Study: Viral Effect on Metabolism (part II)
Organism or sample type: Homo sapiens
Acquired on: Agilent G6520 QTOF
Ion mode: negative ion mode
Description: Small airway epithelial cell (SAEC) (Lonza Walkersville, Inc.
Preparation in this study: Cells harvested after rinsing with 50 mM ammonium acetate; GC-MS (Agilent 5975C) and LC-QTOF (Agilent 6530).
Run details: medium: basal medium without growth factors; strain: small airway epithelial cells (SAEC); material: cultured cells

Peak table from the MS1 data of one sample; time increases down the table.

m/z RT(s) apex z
285.264 180 1.5e3 -
258.922 181 1.5e3 -
275.221 181 1.4e3 -
289.121 182 1.5e3 -
257.046 183 2.4e3 -
263.106 183 1.5e3 -
305.045 183 1.2e3 -
277.055 184 1.7e3 -
285.258 185 1.6e3 -
344.996 186 1.8e3 -
195.047 186 1.5e3 -
504.233 187 1.5e3 -
361.189 187 1.3e3 -
352.093 187 1.3e3 -
265.031 189 1.8e3 -
443.085 189 1.4e3 -
226.082 189 1.4e3 -
210.917 189 1.3e3 -
289.075 190 2.1e3 -
257.049 190 2.1e3 -
448.262 191 2.2e3 -
307.159 191 1.4e3 -
116.998 191 1.2e3 -
461.293 192 1.6e3 -
132.013 193 2.2e3 -
263.100 193 1.9e3 -
312.988 193 1.9e3 -
207.014 193 1.7e3 -
366.108 193 1.7e3 -
156.952 194 1.8e3 -
327.014 195 1.8e3 -
287.047 196 1.4e3 -
244.990 198 1.3e3 -
339.193 199 1.8e3 -
352.037 199 1.7e3 -
369.103 199 1.6e3 -
273.020 199 1.2e3 -
352.088 200 1.5e3 -
276.050 201 1.7e3 -
372.112 201 1.6e3 -
